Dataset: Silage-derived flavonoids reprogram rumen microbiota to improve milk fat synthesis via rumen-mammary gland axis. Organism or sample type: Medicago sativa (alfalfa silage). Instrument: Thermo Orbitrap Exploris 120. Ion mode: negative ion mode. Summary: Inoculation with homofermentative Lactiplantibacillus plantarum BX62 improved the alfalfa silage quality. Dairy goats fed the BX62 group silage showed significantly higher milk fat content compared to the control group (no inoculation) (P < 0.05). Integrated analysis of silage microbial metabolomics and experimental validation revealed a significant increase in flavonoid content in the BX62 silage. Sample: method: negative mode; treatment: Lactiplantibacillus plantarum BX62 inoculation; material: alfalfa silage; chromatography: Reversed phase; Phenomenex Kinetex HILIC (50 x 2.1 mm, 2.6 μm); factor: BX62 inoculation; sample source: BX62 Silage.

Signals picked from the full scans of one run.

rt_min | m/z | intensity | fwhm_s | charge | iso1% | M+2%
3.44 | 385.1488 | 2.2e6 | 4 | - | - | -
3.44 | 409.1144 | 1.8e6 | 5 | - | - | -
3.44 | 1032.0233 | 1.7e6 | 2 | - | - | -
3.44 | 736.3133 | 1.6e6 | 3 | 2 | 71 | -
3.44 | 207.1017 | 1.4e6 | 4 | - | - | -
3.44 | 743.2156 | 1.3e6 | 7 | - | - | -
3.44 | 377.0499 | 1.2e6 | 2 | - | - | -
3.44 | 770.3662 | 1.1e6 | 5 | - | - | -
3.44 | 462.2155 | 1.0e6 | 5 | - | - | -
3.44 | 234.1125 | 1.0e6 | 2 | - | - | -
3.44 | 569.1641 | 5.9e6 | 2 | 1 | 34 | -
3.44 | 317.1955 | 3.6e6 | 3 | - | - | -
3.44 | 486.2452 | 3.3e6 | 3 | 2 | 48 | -
3.44 | 415.1593 | 3.2e6 | 5 | 1 | 20 | -
3.44 | 252.0866 | 2.5e6 | 8 | - | - | -
3.44 | 408.2214 | 1.4e6 | 5 | - | - | -
3.44 | 913.4772 | 1.4e6 | 3 | - | - | -
3.44 | 547.1793 | 1.4e6 | 2 | - | - | -
3.44 | 605.3051 | 1.2e6 | 2 | 2 | 76 | -
3.44 | 414.2111 | 1.1e6 | 4 | - | - | -
3.45 | 667.2584 | 6.4e6 | 3 | 1 | 36 | -
3.45 | 617.0913 | 5.4e6 | 2 | 1 | 34 | -
3.45 | 618.2354 | 3.0e6 | 2 | 1 | 45 | -
3.45 | 1016.5155 | 2.6e6 | 2 | 2 | 90 | -
3.45 | 258.0915 | 2.6e6 | 4 | 2 | 27 | -
3.45 | 567.1737 | 2.6e6 | 4 | 1 | 31 | -
3.45 | 473.1647 | 2.5e6 | 4 | - | - | -
3.45 | 371.1696 | 2.3e6 | 4 | - | - | -
3.45 | 711.1904 | 2.3e6 | 3 | 1 | 34 | -
3.45 | 647.2677 | 2.2e6 | 3 | - | - | -
3.45 | 459.1492 | 1.8e6 | 3 | - | - | -
3.45 | 364.0294 | 1.8e6 | 2 | - | - | -
3.45 | 441.2593 | 1.7e6 | 4 | - | - | -
3.45 | 492.2271 | 1.6e6 | 4 | 2 | 73 | -
3.45 | 943.9889 | 1.4e6 | 2 | - | - | -
3.45 | 552.1133 | 1.1e6 | 3 | - | - | -
3.45 | 275.0741 | 1.1e6 | 2 | - | - | -
3.45 | 645.2531 | 5.7e6 | 3 | 1 | 34 | -
3.45 | 183.1018 | 5.1e6 | 3 | - | - | -
3.45 | 306.1364 | 2.2e6 | 5 | - | - | -
3.45 | 603.0755 | 1.8e6 | 2 | - | - | -
3.45 | 555.0755 | 1.3e6 | 3 | - | - | -
3.46 | 543.2610 | 3.6e6 | 4 | 2 | 56 | -
3.46 | 706.3025 | 3.2e6 | 3 | 2 | 75 | -
3.46 | 974.4025 | 3.0e6 | 3 | 1 | 47 | 31
3.46 | 404.1925 | 2.7e6 | 3 | 2 | 34 | -
3.46 | 203.1280 | 2.4e6 | 4 | - | - | -
3.46 | 713.1720 | 2.4e6 | 3 | - | - | -
3.46 | 405.2006 | 2.4e6 | 4 | 2 | 49 | -
3.46 | 547.1442 | 2.2e6 | 4 | - | - | -
3.46 | 769.3629 | 1.4e6 | 10 | - | - | -
3.46 | 603.2809 | 1.1e6 | 1 | - | - | -
3.46 | 341.1704 | 1.1e6 | 3 | - | - | -
3.46 | 595.2662 | 1.1e6 | 2 | - | - | -
3.46 | 471.1873 | 1.1e6 | 2 | - | - | -
3.46 | 701.2079 | 1.1e6 | 2 | - | - | -
3.46 | 605.2592 | 9.8e5 | 1 | - | - | -
3.46 | 553.1698 | 7.5e6 | 2 | 1 | 34 | -
3.46 | 555.1844 | 2.4e6 | 2 | - | - | -
3.46 | 615.0762 | 2.1e6 | 2 | 1 | 44 | -
3.46 | 599.0814 | 1.7e6 | 2 | - | - | -
3.46 | 487.7051 | 1.3e6 | 3 | - | - | -
3.46 | 661.2492 | 1.2e6 | 4 | - | - | -
3.46 | 803.2362 | 1.2e6 | 2 | - | - | -
3.46 | 435.0916 | 1.2e6 | 2 | - | - | -
3.46 | 531.1837 | 1.1e6 | 2 | - | - | -
3.46 | 639.2640 | 1.0e6 | 1 | - | - | -
3.46 | 576.2544 | 9.8e5 | 3 | - | - | -
3.47 | 614.2643 | 2.8e6 | 2 | 2 | 63 | -
3.47 | 585.0655 | 2.7e6 | 2 | - | - | -
3.47 | 406.0705 | 2.3e6 | 4 | 2 | 32 | -
3.47 | 655.2866 | 2.2e6 | 3 | - | - | -
3.47 | 445.0218 | 1.8e6 | 2 | - | - | -
3.47 | 347.0396 | 1.1e6 | 2 | - | - | -
3.47 | 370.0599 | 1.1e6 | 4 | - | - | -
3.48 | 569.0706 | 5.4e6 | 2 | 1 | 38 | -
3.48 | 412.2084 | 5.3e6 | 3 | 2 | 50 | -
3.48 | 392.0732 | 5.2e6 | 4 | 2 | 39 | -
3.48 | 575.1283 | 3.2e6 | 3 | 1 | 41 | -
3.48 | 711.1542 | 3.1e6 | 3 | 1 | 43 | -
3.48 | 419.1981 | 2.5e6 | 3 | 2 | 49 | -
3.48 | 375.0343 | 2.4e6 | 3 | - | - | -
3.48 | 402.9745 | 2.3e6 | 3 | - | - | -
3.48 | 522.1020 | 2.3e6 | 3 | - | - | -
3.48 | 113.0603 | 2.2e6 | 2 | - | - | -
3.48 | 133.0295 | 1.6e6 | 3 | - | - | -
3.48 | 997.1996 | 1.5e6 | 2 | 1 | 61 | -
3.48 | 662.2951 | 1.2e6 | 2 | - | - | -
3.48 | 384.9643 | 1.2e6 | 2 | - | - | -
3.48 | 478.2481 | 1.1e6 | 2 | - | - | -
3.48 | 599.1959 | 7.6e6 | 4 | 1 | 33 | -
3.48 | 539.0813 | 6.8e6 | 3 | 1 | 26 | -
3.48 | 627.1371 | 6.4e6 | 2 | 1 | 36 | -
3.48 | 348.0343 | 5.7e6 | 3 | 1 | 19 | -
3.48 | 529.1697 | 5.3e6 | 3 | 1 | 25 | -
3.48 | 631.2725 | 4.7e6 | 4 | - | - | -
3.48 | 685.2116 | 4.6e6 | 3 | 1 | 35 | -
3.48 | 694.3013 | 3.5e6 | 1 | 2 | 73 | -
3.48 | 177.0549 | 2.9e6 | 2 | - | - | -
3.48 | 389.0499 | 2.7e6 | 3 | - | - | -
3.48 | 253.1434 | 2.1e6 | 12 | - | - | -
3.48 | 589.2635 | 2.0e6 | 1 | - | - | -
3.48 | 470.2319 | 1.7e6 | 3 | 2 | 53 | -
3.48 | 523.0855 | 1.4e6 | 2 | - | - | -
3.48 | 376.0962 | 1.3e6 | 3 | - | - | -
3.48 | 550.2507 | 1.1e6 | 2 | - | - | -
3.48 | 597.2823 | 1.1e6 | 2 | - | - | -
3.48 | 287.0907 | 9.8e5 | 1 | - | - | -
3.49 | 785.1554 | 5.9e6 | 5 | 1 | 46 | 14
3.49 | 447.2218 | 3.8e6 | 3 | - | - | -
3.49 | 536.1183 | 3.2e6 | 3 | - | - | -
3.49 | 569.2645 | 2.6e6 | 3 | 2 | 69 | -
3.49 | 561.1141 | 2.2e6 | 3 | - | - | -
3.49 | 950.3577 | 2.2e6 | 3 | 2 | 104 | -
3.49 | 286.0703 | 1.5e6 | 6 | - | - | -
3.50 | 283.0236 | 7.0e6 | 4 | - | - | -
3.50 | 483.1984 | 3.9e6 | 3 | 1 | 22 | 29
3.50 | 1104.0640 | 3.7e6 | 3 | 2 | 151 | -
3.50 | 1096.5366 | 2.4e6 | 3 | 2 | 117 | -
3.50 | 321.0159 | 2.1e6 | 3 | - | - | -
3.50 | 587.2469 | 1.6e6 | 2 | - | - | -
3.50 | 449.0736 | 1.5e6 | 6 | - | - | -
3.50 | 510.2181 | 1.3e6 | 1 | - | - | -
3.50 | 588.1342 | 1.3e6 | 5 | - | - | -
3.50 | 799.2068 | 1.2e6 | 1 | - | - | -
3.50 | 515.1919 | 1.1e6 | 1 | - | - | -
3.50 | 626.3060 | 9.9e5 | 5 | - | - | -
3.50 | 1103.5614 | 8.1e6 | 3 | 1 | 69 | 17
3.50 | 544.2496 | 4.6e6 | 3 | 2 | 53 | -
3.50 | 631.1070 | 4.1e6 | 4 | 1 | 40 | -
3.50 | 1023.4893 | 2.3e6 | 2 | 2 | 88 | -
3.50 | 301.0701 | 2.3e6 | 4 | - | - | -
3.50 | 971.4815 | 1.9e6 | 6 | 1 | 73 | -
3.50 | 1038.5278 | 1.8e6 | 2 | - | - | -
3.50 | 420.7072 | 1.5e6 | 7 | - | - | -
3.50 | 437.0495 | 1.2e6 | 5 | - | - | -
3.50 | 461.2012 | 1.1e6 | 4 | - | - | -
3.50 | 665.3443 | 1.1e6 | 2 | - | - | -
3.50 | 813.1492 | 1.0e6 | 3 | - | - | -
3.51 | 1089.5056 | 5.7e6 | 3 | 1 | 74 | 25
3.51 | 197.1174 | 3.3e6 | 4 | - | - | -
3.51 | 331.1167 | 3.2e6 | 3 | - | - | -
3.51 | 673.2827 | 2.8e6 | 4 | 1 | 50 | -
3.51 | 451.0684 | 2.5e6 | 4 | - | - | -
3.51 | 957.4653 | 2.4e6 | 2 | - | - | -
3.51 | 974.5017 | 1.9e6 | 5 | - | - | -
3.51 | 515.2476 | 1.5e6 | 5 | - | - | -
3.51 | 943.3330 | 1.5e6 | 2 | 2 | 110 | -
3.51 | 1037.5184 | 1.2e6 | 2 | - | - | -
3.51 | 777.2947 | 1.1e6 | 2 | - | - | -
3.51 | 889.2880 | 3.4e6 | 2 | 1 | 49 | -
3.51 | 1114.5220 | 3.2e6 | 3 | 2 | 106 | -
3.51 | 949.4871 | 3.1e6 | 3 | 2 | 118 | -
3.51 | 1030.5208 | 2.8e6 | 4 | 2 | 108 | -
3.51 | 877.4433 | 2.5e6 | 1 | - | - | -
3.51 | 259.1177 | 2.4e6 | 4 | - | - | -
3.51 | 447.0010 | 2.3e6 | 4 | - | - | -
3.51 | 681.1191 | 1.5e6 | 2 | - | - | -
3.51 | 197.0083 | 1.4e6 | 4 | - | - | -
3.51 | 423.1680 | 1.3e6 | 4 | - | - | -
3.51 | 749.1697 | 1.2e6 | 3 | - | - | -
3.51 | 698.3051 | 1.2e6 | 4 | - | - | -
3.52 | 451.1626 | 5.9e6 | 6 | - | - | -
3.52 | 478.2294 | 5.7e6 | 3 | 2 | 53 | -
3.52 | 347.0869 | 5.0e6 | 4 | - | - | -
3.52 | 73.3499 | 4.8e6 | 3 | - | - | -
3.52 | 942.4602 | 4.6e6 | 2 | 2 | 73 | -
3.52 | 287.1848 | 4.5e6 | 3 | - | - | -
3.52 | 619.1545 | 3.7e6 | 4 | 1 | 39 | -
3.52 | 77.2359 | 3.3e6 | 4 | - | - | -
3.52 | 414.2473 | 2.9e6 | 3 | - | - | -
3.52 | 562.2395 | 2.8e6 | 4 | 1 | 41 | -
3.52 | 441.1174 | 2.6e6 | 5 | 1 | 31 | -
3.52 | 257.1380 | 2.6e6 | 3 | - | - | -
3.52 | 373.1854 | 2.4e6 | 5 | - | - | -
3.52 | 377.1716 | 2.1e6 | 5 | - | - | -
3.52 | 401.1814 | 2.0e6 | 4 | - | - | -
3.52 | 566.1280 | 2.0e6 | 4 | - | - | -
3.52 | 1127.2268 | 1.6e6 | 3 | 1 | 56 | -
3.52 | 82.2673 | 1.6e6 | 3 | - | - | -
3.52 | 474.2512 | 1.4e6 | 4 | - | - | -
3.52 | 288.1263 | 1.4e6 | 4 | - | - | -
3.52 | 638.3021 | 1.4e6 | 5 | 2 | 74 | -
3.52 | 629.2817 | 1.3e6 | 3 | 2 | 106 | -
3.52 | 428.9891 | 1.2e6 | 4 | - | - | -
3.52 | 493.7553 | 1.2e6 | 2 | - | - | -
3.52 | 883.4487 | 1.2e6 | 2 | 2 | 96 | -
3.52 | 515.2993 | 1.1e6 | 2 | - | - | -
3.52 | 496.2169 | 1.1e6 | 3 | - | - | -
3.52 | 342.1892 | 1.0e6 | 2 | - | - | -
3.52 | 133.0136 | 9.9e5 | 18 | - | - | -
3.53 | 365.0416 | 6.8e6 | 4 | 1 | 21 | 39
3.53 | 1125.4849 | 6.7e6 | 3 | 1 | 67 | 44
3.53 | 361.2217 | 4.4e6 | 5 | 1 | 24 | -
3.53 | 796.2848 | 2.5e6 | 3 | 2 | 78 | -
3.53 | 419.0606 | 2.4e6 | 4 | - | - | -
3.53 | 1041.4892 | 2.1e6 | 3 | 2 | 113 | -
3.53 | 420.2059 | 1.8e6 | 7 | - | - | -
3.53 | 205.0497 | 1.7e6 | 4 | - | - | -
3.53 | 605.1393 | 1.4e6 | 4 | - | - | -
3.53 | 369.1539 | 1.3e6 | 4 | - | - | -
3.53 | 519.2426 | 5.2e6 | 3 | 1 | 25 | -
3.53 | 876.4426 | 3.9e6 | 2 | 2 | 109 | -
3.53 | 159.1018 | 1.8e6 | 2 | - | - | -
3.53 | 958.0002 | 1.5e6 | 3 | - | - | -
3.53 | 643.1071 | 1.3e6 | 2 | - | - | -
3.53 | 209.0446 | 1.2e6 | 3 | - | - | -
3.53 | 671.2676 | 1.2e6 | 3 | - | - | -
3.53 | 655.2727 | 1.1e6 | 2 | - | - | -
3.54 | 795.9156 | 7.1e6 | 2 | 1 | 32 | -
3.54 | 88.9876 | 3.9e6 | 30 | - | - | -
3.54 | 727.2762 | 3.4e6 | 3 | 2 | 75 | -
3.54 | 183.1018 | 2.5e6 | 3 | - | - | -
3.54 | 139.1122 | 2.1e6 | 2 | - | - | -
3.54 | 562.7413 | 2.1e6 | 4 | - | - | -
3.54 | 430.2256 | 1.9e6 | 9 | - | - | -
3.54 | 415.1912 | 1.8e6 | 4 | - | - | -
3.54 | 489.0475 | 1.5e6 | 3 | - | - | -
3.54 | 415.2318 | 1.2e6 | 20 | - | - | -
3.54 | 663.3723 | 1.1e6 | 2 | - | - | -
3.54 | 877.3201 | 1.1e6 | 2 | - | - | -
3.54 | 781.2788 | 1.0e6 | 2 | 2 | 100 | -
3.54 | 336.1476 | 1.0e6 | 3 | - | - | -
3.54 | 663.2259 | 9.9e5 | 4 | - | - | -
3.54 | 957.5056 | 6.1e6 | 4 | 1 | 65 | 22
3.54 | 519.2068 | 3.3e6 | 4 | 1 | 29 | -
3.54 | 347.1765 | 2.4e6 | 3 | - | - | -
3.54 | 374.1620 | 1.7e6 | 5 | - | - | -
3.54 | 493.2530 | 1.6e6 | 6 | - | - | -
3.54 | 452.1656 | 1.3e6 | 5 | - | - | -
3.54 | 523.2449 | 1.2e6 | 2 | - | - | -
3.54 | 891.1880 | 1.0e6 | 4 | - | - | -
3.54 | 944.1789 | 9.9e5 | 6 | - | - | -
3.55 | 384.2373 | 8.1e6 | 4 | 1 | 21 | -
3.55 | 825.2009 | 5.0e6 | 3 | 1 | 44 | 20
3.55 | 304.1209 | 4.3e6 | 4 | - | - | -
3.55 | 446.2203 | 2.8e6 | 11 | - | - | -
3.55 | 601.1324 | 2.6e6 | 2 | - | - | -
3.55 | 449.1468 | 2.2e6 | 8 | - | - | -
3.55 | 409.1140 | 2.2e6 | 3 | - | - | -
3.55 | 285.0751 | 2.0e6 | 3 | - | - | -
3.55 | 435.1862 | 1.7e6 | 4 | - | - | -
3.55 | 517.2266 | 1.7e6 | 3 | - | - | -
3.55 | 349.1749 | 1.2e6 | 5 | - | - | -
3.55 | 343.0443 | 7.8e6 | 4 | 1 | 22 | -
3.55 | 668.2268 | 7.3e6 | 5 | - | - | -
3.55 | 456.2584 | 6.2e6 | 4 | 1 | 28 | -
3.55 | 1011.2159 | 5.2e6 | 2 | 1 | 53 | 25
3.55 | 230.1387 | 3.6e6 | 3 | - | - | -
3.55 | 272.1853 | 1.9e6 | 3 | - | - | -
3.55 | 257.1020 | 1.5e6 | 5 | - | - | -
3.55 | 711.1102 | 1.4e6 | 2 | - | - | -
3.55 | 657.2892 | 1.4e6 | 3 | - | - | -
3.55 | 521.2584 | 1.3e6 | 2 | - | - | -
3.55 | 637.1177 | 1.1e6 | 2 | - | - | -
3.55 | 411.0677 | 1.0e6 | 3 | - | - | -
3.55 | 344.2426 | 1.0e6 | 3 | - | - | -
3.56 | 767.1437 | 5.7e6 | 5 | - | - | -
3.56 | 421.3160 | 4.1e6 | 3 | 1 | 28 | -
3.56 | 471.2396 | 3.6e6 | 3 | 2 | 64 | -
3.56 | 165.0549 | 3.1e6 | 4 | - | - | -
3.56 | 397.2701 | 2.4e6 | 2 | - | - | -
3.56 | 313.0708 | 2.1e6 | 2 | - | - | -
3.56 | 507.0915 | 1.6e6 | 3 | - | - | -
3.56 | 257.1746 | 1.5e6 | 4 | - | - | -
3.56 | 625.2770 | 1.5e6 | 3 | 2 | 88 | -
3.56 | 250.0710 | 1.2e6 | 17 | - | - | -
3.56 | 595.7637 | 1.1e6 | 4 | - | - | -
3.56 | 424.2901 | 1.0e6 | 1 | - | - | -
3.56 | 531.1050 | 1.0e6 | 2 | - | - | -
3.57 | 373.0548 | 5.4e6 | 4 | 1 | 19 | -
3.57 | 428.2633 | 3.3e6 | 5 | 1 | 33 | -
3.57 | 181.0498 | 2.6e6 | 2 | - | - | -
3.57 | 193.0861 | 2.2e6 | 2 | - | - | -
3.57 | 385.2217 | 2.0e6 | 21 | - | - | -
3.57 | 422.2744 | 1.6e6 | 6 | - | - | -
3.57 | 340.0675 | 1.6e6 | 4 | - | - | -
3.57 | 683.2821 | 1.5e6 | 3 | 2 | 74 | -
3.57 | 985.4955 | 1.1e6 | 4 | - | - | -
3.57 | 492.2455 | 6.6e6 | 3 | 2 | 58 | -
3.57 | 187.1331 | 6.4e6 | 3 | - | - | -
3.57 | 645.1226 | 6.2e6 | 4 | 1 | 35 | -
3.57 | 359.2785 | 2.5e6 | 11 | - | - | -
3.57 | 669.2309 | 2.2e6 | 6 | - | - | -
3.57 | 692.1236 | 2.0e6 | 2 | - | - | -
3.57 | 547.2347 | 1.7e6 | 1 | - | - | -
3.57 | 293.1025 | 1.6e6 | 4 | - | - | -
3.57 | 321.1696 | 1.3e6 | 6 | - | - | -
3.57 | 296.0953 | 1.1e6 | 3 | - | - | -
3.57 | 523.1228 | 1.1e6 | 3 | - | - | -
3.58 | 315.2165 | 7.5e6 | 3 | 1 | 21 | -
3.58 | 419.2998 | 7.1e6 | 8 | 1 | 25 | -
3.58 | 395.2551 | 5.1e6 | 6 | 1 | 20 | 33
3.58 | 697.2662 | 1.9e6 | 2 | 2 | 65 | -
3.58 | 571.1227 | 1.8e6 | 2 | - | - | -
3.58 | 363.1924 | 1.2e6 | 5 | - | - | -
3.58 | 529.2071 | 1.1e6 | 2 | - | - | -
3.58 | 801.1503 | 1.1e6 | 4 | - | - | -
3.58 | 981.2055 | 7.1e6 | 2 | 1 | 61 | 17
3.58 | 313.2006 | 5.2e6 | 5 | 1 | 19 | -
3.58 | 393.2397 | 3.8e6 | 4 | 1 | 22 | 44
3.58 | 567.1855 | 2.6e6 | 2 | - | - | -
3.58 | 768.1468 | 2.3e6 | 5 | - | - | -
3.58 | 601.2627 | 2.2e6 | 3 | 1 | 57 | -
3.58 | 1059.4981 | 2.0e6 | 4 | 1 | 57 | -
3.58 | 398.9794 | 2.0e6 | 3 | - | - | -
3.58 | 795.1901 | 1.9e6 | 2 | - | - | -
3.58 | 579.2527 | 1.9e6 | 4 | 2 | 72 | -
3.58 | 223.0966 | 1.6e6 | 4 | - | - | -
3.58 | 941.4706 | 1.4e6 | 4 | - | - | -
3.58 | 603.3015 | 1.4e6 | 9 | - | - | -
3.58 | 355.1748 | 1.4e6 | 14 | - | - | -
3.58 | 361.0830 | 1.4e6 | 5 | - | - | -
3.58 | 281.1750 | 1.1e6 | 3 | - | - | -
3.58 | 459.0375 | 1.1e6 | 2 | - | - | -
3.58 | 823.1844 | 1.1e6 | 3 | - | - | -
3.58 | 659.3409 | 1.1e6 | 2 | - | - | -
3.58 | 256.0368 | 1.0e6 | 1 | - | - | -
3.59 | 284.1491 | 4.0e6 | 3 | - | - | -
3.59 | 531.2062 | 3.9e6 | 3 | - | - | -
3.59 | 283.0598 | 3.8e6 | 3 | - | - | -
3.59 | 361.0547 | 3.7e6 | 3 | - | - | -
3.59 | 627.2793 | 3.7e6 | 3 | 1 | 44 | -
3.59 | 417.2839 | 3.7e6 | 4 | 1 | 31 | -
3.59 | 811.4467 | 3.5e6 | 4 | 1 | 55 | -
3.59 | 301.1067 | 3.0e6 | 3 | - | - | -
3.59 | 723.1751 | 2.2e6 | 4 | 1 | 30 | -
3.59 | 589.1436 | 2.0e6 | 3 | - | - | -
3.59 | 357.2627 | 1.8e6 | 4 | - | - | -
3.59 | 645.2533 | 1.7e6 | 5 | 1 | 45 | -
3.59 | 70.5668 | 1.6e6 | 2 | - | - | -
3.59 | 753.3676 | 1.4e6 | 4 | - | - | -
3.59 | 755.2120 | 1.4e6 | 3 | - | - | -
3.59 | 74.7646 | 1.3e6 | 3 | - | - | -
3.59 | 1111.5080 | 1.3e6 | 2 | - | - | -
3.59 | 1060.0015 | 1.1e6 | 3 | 2 | 102 | -
3.59 | 537.2614 | 1.1e6 | 2 | - | - | -
3.59 | 416.9906 | 1.1e6 | 3 | - | - | -
3.59 | 378.2260 | 9.9e5 | 2 | - | - | -
3.59 | 389.0496 | 9.9e5 | 4 | - | - | -
3.60 | 442.2429 | 7.6e6 | 5 | 1 | 28 | -
3.60 | 943.4872 | 7.1e6 | 4 | 1 | 54 | 18
3.60 | 755.1437 | 5.5e6 | 5 | 1 | 43 | -
3.60 | 831.4714 | 5.0e6 | 4 | 1 | 48 | -
3.60 | 623.1956 | 4.7e6 | 4 | 1 | 35 | -
3.60 | 1015.5082 | 4.1e6 | 4 | 1 | 61 | 25
3.60 | 662.1130 | 4.0e6 | 3 | 1 | 42 | -
3.60 | 829.3078 | 3.9e6 | 3 | 2 | 78 | -
3.60 | 398.2529 | 2.9e6 | 4 | - | - | -
3.60 | 373.2578 | 2.6e6 | 12 | - | - | -
3.60 | 493.1135 | 1.8e6 | 3 | - | - | -
3.60 | 625.2614 | 1.8e6 | 3 | - | - | -
3.60 | 179.1069 | 1.5e6 | 3 | - | - | -
3.60 | 839.4401 | 1.5e6 | 3 | - | - | -
3.60 | 603.2769 | 1.3e6 | 3 | - | - | -
3.60 | 316.0933 | 1.2e6 | 1 | - | - | -
3.60 | 381.0577 | 1.2e6 | 3 | - | - | -
3.60 | 387.2374 | 1.2e6 | 5 | - | - | -
3.60 | 621.0994 | 1.1e6 | 2 | - | - | -
3.60 | 300.1800 | 4.3e6 | 3 | - | - | -
3.60 | 364.9954 | 2.1e6 | 4 | - | - | -
3.60 | 356.1693 | 1.9e6 | 4 | - | - | -
3.60 | 536.1175 | 1.8e6 | 4 | - | - | -
3.60 | 456.2942 | 1.3e6 | 9 | - | - | -
3.60 | 741.2736 | 1.1e6 | 2 | - | - | -
3.60 | 597.2361 | 1.0e6 | 2 | - | - | -
3.61 | 255.1227 | 7.6e6 | 8 | 1 | 17 | -
3.61 | 486.2449 | 6.6e6 | 4 | 2 | 57 | -
3.61 | 1081.4962 | 4.8e6 | 3 | 1 | 65 | -
3.61 | 606.2478 | 3.9e6 | 2 | 2 | 62 | -
3.61 | 651.0890 | 3.8e6 | 2 | - | - | -
3.61 | 643.2719 | 2.5e6 | 3 | 1 | 40 | -
3.61 | 419.2164 | 2.3e6 | 3 | - | - | -
3.61 | 359.2420 | 1.9e6 | 4 | - | - | -
3.61 | 281.1380 | 1.8e6 | 4 | - | - | -
3.61 | 819.2477 | 1.7e6 | 1 | - | - | -
3.61 | 629.2824 | 1.4e6 | 2 | - | - | -
3.61 | 653.0871 | 1.3e6 | 1 | - | - | -
3.61 | 399.2146 | 1.2e6 | 3 | - | - | -
3.61 | 325.0628 | 1.1e6 | 3 | - | - | -
3.61 | 1104.4942 | 1.0e6 | 2 | - | - | -
3.61 | 581.2509 | 7.5e6 | 3 | 2 | 62 | -
3.61 | 478.2295 | 5.8e6 | 3 | 2 | 46 | -
3.61 | 519.1842 | 4.6e6 | 3 | 1 | 37 | -
3.61 | 328.1749 | 4.5e6 | 5 | - | - | -
3.61 | 631.1064 | 3.6e6 | 2 | 1 | 45 | -
3.61 | 555.1618 | 3.4e6 | 2 | 1 | 29 | 32
3.61 | 377.0682 | 2.4e6 | 5 | - | - | -
3.61 | 378.0451 | 2.4e6 | 2 | - | - | -
3.61 | 313.1279 | 2.3e6 | 5 | - | - | -
3.61 | 297.0392 | 2.1e6 | 8 | - | - | -
3.61 | 340.2112 | 2.0e6 | 4 | - | - | -
3.61 | 241.1434 | 1.7e6 | 5 | - | - | -
3.61 | 951.1958 | 1.5e6 | 3 | 1 | 74 | -
3.61 | 270.1699 | 1.5e6 | 3 | - | - | -
3.61 | 375.2738 | 1.4e6 | 5 | - | - | -
3.61 | 441.2597 | 1.2e6 | 4 | - | - | -
3.61 | 342.1900 | 1.1e6 | 2 | - | - | -
3.61 | 340.1854 | 1.0e6 | 6 | - | - | -
3.62 | 273.1695 | 8.0e6 | 3 | 1 | 13 | -
